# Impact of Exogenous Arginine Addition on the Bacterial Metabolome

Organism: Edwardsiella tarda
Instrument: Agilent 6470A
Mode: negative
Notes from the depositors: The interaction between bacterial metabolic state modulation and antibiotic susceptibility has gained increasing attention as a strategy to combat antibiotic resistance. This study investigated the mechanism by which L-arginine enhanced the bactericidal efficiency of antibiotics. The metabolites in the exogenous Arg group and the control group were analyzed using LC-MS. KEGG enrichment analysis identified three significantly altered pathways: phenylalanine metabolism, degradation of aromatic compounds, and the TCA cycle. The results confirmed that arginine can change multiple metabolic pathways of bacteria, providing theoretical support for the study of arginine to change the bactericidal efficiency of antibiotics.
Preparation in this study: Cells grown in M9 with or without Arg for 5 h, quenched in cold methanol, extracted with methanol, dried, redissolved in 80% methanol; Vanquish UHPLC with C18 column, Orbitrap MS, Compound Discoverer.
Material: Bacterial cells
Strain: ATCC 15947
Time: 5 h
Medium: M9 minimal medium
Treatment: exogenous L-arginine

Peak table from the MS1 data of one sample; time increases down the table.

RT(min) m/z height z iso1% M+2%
0.38 181.050 3.2e5 - - -
0.39 145.049 2.7e6 - - -
0.39 158.021 1.1e6 - - -
0.39 217.035 7.8e5 - - -
0.39 144.037 5.1e5 - - -
0.39 140.006 4.2e5 - - -
0.39 114.026 3.8e5 - - -
0.39 145.086 3.5e5 - - -
0.41 174.052 6.8e5 - - -
0.41 190.047 3.9e5 - - -
0.42 115.075 9.2e5 - - -
0.42 180.029 6.3e5 - - -
0.42 153.055 5.3e5 - - -
0.42 220.058 3.9e5 - - -
0.42 138.031 3.9e5 - - -
0.42 186.048 3.2e5 - - -
0.43 169.013 2.9e6 - - -
0.43 156.042 1.8e6 - - -
0.43 172.037 1.3e6 - - -
0.43 175.024 1.3e6 - - -
0.43 154.026 1.1e6 - - -
0.43 128.010 1.1e6 - - -
0.43 186.052 1.0e6 - - -
0.43 173.008 9.6e5 - - -
0.43 238.069 9.6e5 - - -
0.43 139.026 3.9e5 - - -
0.43 141.066 3.6e5 - - -
0.43 202.048 3.3e5 - - -
0.43 148.015 3.3e5 - - -
0.43 160.032 3.3e5 - - -
0.43 183.102 3.2e5 - - -
0.44 187.024 3.0e6 1 8 -
0.44 124.015 1.9e6 1 7 -
0.44 185.008 1.2e6 - - -
0.44 199.024 8.7e5 - - -
0.44 127.075 7.8e5 - - -
0.44 113.034 6.3e5 - - -
0.44 112.011 6.1e5 - - -
0.44 174.016 5.3e5 - - -
0.44 128.006 4.6e5 - - -
0.44 112.050 4.4e5 - - -
0.44 229.035 4.0e5 - - -
0.44 167.070 3.9e5 - - -
0.44 137.060 3.7e5 - - -
0.44 144.041 3.2e5 - - -
0.45 100.987 6.1e5 - - -
0.45 252.085 5.7e5 - - -
0.45 154.062 3.8e5 - - -
0.45 125.060 5.5e5 - - -
0.46 215.019 5.2e5 - - -
0.47 125.995 2.7e6 1 7 -
0.47 220.146 2.0e6 - - -
0.47 255.232 1.1e6 - - -
0.47 141.091 7.1e5 - - -
0.47 146.021 5.1e5 - - -
0.47 158.057 4.6e5 - - -
0.47 183.065 4.2e5 - - -
0.47 158.053 3.2e5 - - -
0.47 130.026 1.2e6 - - -
0.47 283.264 4.7e5 - - -
0.48 123.044 8.0e5 - - -
0.48 139.075 4.8e5 - - -
0.48 114.031 4.7e5 - - -
0.48 101.059 4.5e5 - - -
0.48 252.048 3.3e5 - - -
0.48 161.008 3.3e5 - - -
0.50 145.013 2.2e6 - - -
0.50 154.997 1.5e6 - - -
0.50 129.091 1.1e6 - - -
0.50 158.016 5.5e5 - - -
0.50 143.106 5.2e5 - - -
0.50 297.047 4.6e5 - - -
0.50 140.982 4.4e5 - - -
0.50 113.047 3.4e5 - - -
0.50 141.042 3.3e5 - - -
0.51 144.005 1.1e6 - - -
0.51 157.122 5.2e5 - - -
0.51 133.013 3.6e5 - - -
0.51 125.011 3.4e5 - - -
0.52 112.039 1.4e6 - - -
0.52 142.997 1.2e6 - - -
0.52 126.055 6.6e5 - - -
0.52 112.003 7.6e5 - - -
0.52 142.013 4.4e5 - - -
0.52 146.011 3.6e5 - - -
0.53 130.997 6.9e5 - - -
0.53 103.002 4.9e5 - - -
0.54 145.962 8.9e5 - - -
0.54 126.963 7.2e5 - - -
0.56 251.077 1.7e6 - - -
0.56 502.761 2.5e6 - - -
0.56 336.882 2.4e6 - - -
0.56 190.976 2.4e6 - - -
0.56 485.790 2.0e6 - - -
0.56 630.720 1.9e6 - - -
0.56 478.776 1.9e6 - - -
0.56 559.717 1.7e6 - - -
0.56 586.688 1.6e6 - - -
0.56 623.709 1.6e6 - - -
0.56 479.797 1.6e6 - - -
